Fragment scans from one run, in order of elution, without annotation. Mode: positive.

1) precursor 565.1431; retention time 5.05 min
m/z	Intensität
325.0677	1227
379.0793	2722
391.0814	1777
397.0887	1750
409.0963	6328
410.0916	1520
427.1007	10000
428.1012	3521
439.0934	1425
445.1060	2438
457.1205	2095
469.1123	1665
475.1158	1339
481.1133	2917
493.1031	1906
499.1427	2825
500.1335	1373
511.1304	5347
529.1393	4988
530.1367	1511
547.1514	2634
565.1504	1382

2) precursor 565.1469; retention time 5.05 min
m/z	Intensität
325.0777	1809
355.0785	1562
379.0789	4080
391.0834	2220
397.0984	1449
409.0926	10000
410.0915	1562
427.1072	9961
428.1076	2426
428.1855	1511
445.1115	3557
457.1201	2240
469.1140	1993
475.1241	1470
481.1062	3711
499.1274	3135
511.1243	5654
512.1277	1747
529.1327	7686
530.1362	2045
547.1451	3865
548.1439	1932

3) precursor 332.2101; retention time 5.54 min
m/z	Intensität
92.0453	2747
94.0640	3297
107.0780	3352
118.0636	10000
119.0706	4013
121.1013	3133
131.0494	9454
144.0813	2804
146.1008	3352
158.1085	3956
161.0678	3022
162.0991	3078
174.0935	3352
192.1009	5386
199.0951	3078
204.9767	3022
238.2059	4341
254.1851	2747
254.2191	3133
296.2249	8027
314.2117	7747
315.2110	2968

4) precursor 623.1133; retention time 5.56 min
m/z	Intensität
163.0470	547
271.0587	10000
272.0743	1382
317.0683	605
447.1014	1171
449.0776	470
623.1218	2102

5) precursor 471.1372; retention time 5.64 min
m/z	Intensität
71.0499	3721
85.0277	4072
129.0591	2329
140.0708	552
163.0382	10000
163.1173	574
164.0511	740
311.0898	607
325.0886	2793

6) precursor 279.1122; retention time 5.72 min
m/z	Intensität
97.0278	10000
105.0708	4402
107.0845	2133
117.0679	2507
118.0771	3481
119.0851	5303
121.0638	2966
133.0639	1882
135.0797	3247
145.0653	4492
146.0732	8843
147.0775	1978
149.0587	1818
156.0943	1698
159.1175	2072
163.0761	3369
164.0820	2549
169.1020	5586
187.1094	1750
197.0965	5195
215.1052	3093
225.0908	2852

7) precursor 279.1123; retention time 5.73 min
m/z	Intensität
79.0538	1871
91.0543	2288
97.0287	8965
105.0693	5029
107.0848	2502
117.0698	3533
118.0783	3081
119.0858	5425
121.0646	2637
135.0806	2832
145.0646	4094
146.0726	10000
147.0796	1855
159.1168	2001
163.0746	3220
164.0840	3125
165.0882	2058
169.1016	6641
187.1118	1862
197.0966	5669
215.1068	2076
225.0931	2014

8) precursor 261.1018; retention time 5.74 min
m/z	Intensität
77.0404	1328
79.0543	1724
93.0700	1290
97.0288	4727
103.0546	1318
105.0703	3098
117.0679	4595
118.0768	3042
119.0849	4700
121.0660	1714
131.0459	1356
135.0788	1234
141.0690	1600
143.0829	1346
145.0645	3372
146.0720	10000
149.0582	2449
154.0786	1620
156.0918	2090
164.0807	1365
169.1000	3323
197.0959	2861

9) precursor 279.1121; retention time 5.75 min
m/z	Intensität
79.0545	2073
91.0547	2227
97.0289	10000
105.0705	4033
117.0697	3333
118.0773	3447
119.0853	5293
121.0650	2349
135.0805	2812
145.0659	3840
146.0728	9648
147.0797	2101
149.0599	2408
154.0778	1915
159.1150	2075
163.0751	3298
164.0819	3215
169.1012	6973
187.1111	2212
197.0964	5884
215.1061	2051
225.0916	2308

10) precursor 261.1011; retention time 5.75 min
m/z	Intensität
79.0550	1544
91.0537	4097
93.0699	2356
97.0297	4233
105.0695	4165
107.0852	2385
117.0699	6099
118.0775	4321
119.0844	6948
121.0642	2776
129.0679	2317
143.0841	1827
145.0661	3625
146.0725	10000
147.0777	2073
149.0604	1740
156.0923	1632
159.1219	1652
164.0809	1818
169.0984	4497
182.0744	1917
197.0936	3098

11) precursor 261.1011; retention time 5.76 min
m/z	Intensität
79.0557	2393
91.0537	4104
97.0272	6035
105.0703	5195
107.0822	2382
117.0698	6484
118.0768	8613
119.0861	9897
121.0642	2739
129.0669	2194
131.0848	2644
141.0729	1941
143.0865	2308
145.0640	6265
146.0728	10000
149.0581	2057
154.0779	2812
155.0836	2067
156.0923	2046
163.0778	2393
169.1015	6348
197.0997	2886

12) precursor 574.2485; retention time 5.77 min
m/z	Intensität
261.1117	4243
262.1171	815
263.1125	201
279.1226	10000
280.1260	1460
281.1232	214
296.1455	817
297.1470	201

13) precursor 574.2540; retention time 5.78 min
m/z	Intensität
261.1134	3821
262.1136	758
279.1217	10000
280.1299	1504
296.1479	794

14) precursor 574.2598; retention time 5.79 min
m/z	Intensität
243.1032	239
261.1120	3621
262.1137	607
279.1231	10000
280.1275	1815
281.1290	200
296.1446	773

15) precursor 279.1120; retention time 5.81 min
m/z	Intensität
91.0547	1937
93.0693	1761
97.0286	10000
105.0694	3552
107.0846	1781
117.0698	3076
118.0776	3101
119.0848	5015
121.0645	2354
135.0803	2776
145.0647	3647
146.0724	9346
149.0604	2329
156.0929	1814
159.1154	2185
163.0750	3105
164.0825	2993
169.1011	6885
187.1120	1979
197.0964	5400
215.1068	2209
225.0923	1873

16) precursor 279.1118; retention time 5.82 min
m/z	Intensität
79.0546	1718
91.0540	2200
97.0285	10000
105.0705	3479
107.0854	1898
117.0701	2622
118.0770	3074
119.0854	4761
121.0654	1855
135.0807	2856
145.0650	3240
146.0724	8857
147.0794	1669
149.0590	2036
159.1161	1880
163.0749	2759
164.0824	2800
169.1010	6318
187.1111	1987
197.0967	5684
215.1068	2125
225.0921	1870

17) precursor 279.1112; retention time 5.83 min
m/z	Intensität
91.0544	2810
97.0290	9966
105.0699	3918
107.0850	1921
117.0694	3171
118.0781	3430
119.0848	6240
121.0645	2549
135.0806	2800
143.0847	2118
145.0653	3691
146.0721	10000
147.0781	1952
156.0923	2047
159.1158	2379
163.0758	3408
164.0825	3564
169.1013	7280
187.1133	2379
197.0960	5747
215.1079	2708
225.0913	2068

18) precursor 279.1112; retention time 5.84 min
m/z	Intensität
91.0541	2369
93.0698	2079
97.0283	10000
105.0699	3828
107.0864	2092
117.0690	2773
118.0773	3667
119.0851	5293
121.0642	2472
135.0806	2898
145.0645	4534
146.0722	9297
147.0797	2175
149.0595	2224
159.1160	2399
163.0751	3152
164.0817	3530
169.1012	6587
187.1133	2310
197.0966	5664
215.1061	2264
225.0896	2013

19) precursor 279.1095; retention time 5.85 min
m/z	Intensität
91.0540	1937
93.0699	2134
97.0285	10000
105.0704	3511
107.0845	1907
117.0694	3464
118.0766	3208
119.0852	4529
121.0650	1926
135.0801	2040
143.0848	1945
145.0646	3777
146.0722	9233
147.0772	1816
156.0911	2117
159.1166	1809
163.0744	3064
164.0818	2791
169.1010	5283
197.0966	5698
215.1064	2556
225.0929	1805

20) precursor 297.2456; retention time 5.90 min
m/z	Intensität
97.0282	4932
105.0707	1095
117.0702	905
119.0898	1022
121.0632	1384
145.0636	986
146.0734	3350
147.0781	1321
159.1160	1050
163.0727	1792
164.0855	2471
165.0882	851
169.1001	2399
180.1743	10000
181.1814	1294
187.1103	1185
197.1000	2578
215.1071	2915
225.0955	1448
243.1061	1810
244.1030	842
261.1071	1846

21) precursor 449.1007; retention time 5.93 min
m/z	Intensität
287.0569	10000
287.1660	544
288.0561	2344
430.8764	1179

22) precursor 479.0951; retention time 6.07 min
m/z	Intensität
97.0217	487
163.0388	10000
163.1557	495
164.0378	1925
165.0426	652
274.0706	385
275.9185	409
317.0656	9751
318.0698	2515
319.1275	401
325.0977	1674
326.0854	739

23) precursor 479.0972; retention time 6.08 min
m/z	Intensität
97.0288	417
163.0378	9199
164.0407	1038
165.0595	479
266.1356	393
307.0750	487
317.0668	10000
318.0718	2627
325.0961	2932

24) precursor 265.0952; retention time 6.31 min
m/z	Intensität
115.0527	1227
117.0704	2502
125.0916	837
131.0454	925
143.0626	672
144.8951	536
145.0646	10000
146.0687	1217
147.0869	506
155.0635	604
156.0548	692
159.0861	506
173.0621	8481
174.0681	711
175.0738	1091
190.0621	5142
202.0638	526
203.0663	1812
205.0836	1295
217.0858	4177
218.0925	1158

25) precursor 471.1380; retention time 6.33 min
m/z	Intensität
71.0517	1139
85.0286	842
129.0582	380
135.0444	538
145.0251	456
163.0390	10000
164.0439	1732

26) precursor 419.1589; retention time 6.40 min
m/z	Intensität
81.0303	869
167.0716	5771
173.0591	6934
174.0701	930
187.0732	1216
190.0594	828
191.0658	1031
203.0685	1604
205.0852	10000
206.0948	1307
217.0873	4148
218.0898	1175
219.1008	1287
235.0996	1624
236.0962	828
247.0998	1583
265.1051	1287
315.0838	1226
330.1094	4004
331.1097	1165
351.1208	1532
383.1432	981

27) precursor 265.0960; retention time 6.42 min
m/z	Intensität
115.0538	1807
117.0688	1960
130.0367	505
145.0634	8306
146.0734	789
147.0780	1416
155.0573	1248
156.0558	995
157.0631	927
159.0765	674
173.0585	10000
174.0655	1432
175.0670	682
190.0625	7588
191.0622	842
202.0595	1041
203.0643	834
204.0711	521
205.0847	1884
206.0842	773
217.0890	4648
218.0905	980

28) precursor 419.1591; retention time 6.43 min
m/z	Intensität
167.0695	5771
168.0724	807
173.0600	4849
174.0610	969
187.0772	765
190.0627	1170
203.0731	1438
205.0854	10000
206.0878	1511
217.0843	4211
219.0998	757
223.1017	550
235.0984	1423
247.0961	1304
265.1144	807
315.0857	1131
323.1288	821
330.1090	3137
331.1154	898
339.1292	624
351.1194	641
383.1490	927

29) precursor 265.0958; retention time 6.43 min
m/z	Intensität
103.0553	504
115.0571	1064
117.0702	3459
130.0399	703
143.0454	765
145.0649	8779
146.0699	890
147.0822	547
155.0607	896
156.0544	1126
157.0645	547
159.0793	591
173.0593	10000
174.0615	1251
175.0797	740
184.0487	498
190.0613	6489
191.0725	884
203.0770	765
205.0853	2328
217.0839	5356
218.0847	740

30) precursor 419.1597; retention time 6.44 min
m/z	Intensität
145.0603	798
167.0703	4934
168.0747	976
173.0614	4021
187.0753	1053
190.0623	976
203.0675	1508
205.0862	10000
206.0883	1211
217.0856	4783
218.0885	1228
235.0978	1687
247.0974	1536
265.1119	777
315.0855	934
323.1251	773
330.1088	4128
331.1166	1312
339.1241	682
343.1172	840
351.1236	1119
383.1492	1421

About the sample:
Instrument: micrOTOF-Q II
Sample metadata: run type: pooled QC
Study: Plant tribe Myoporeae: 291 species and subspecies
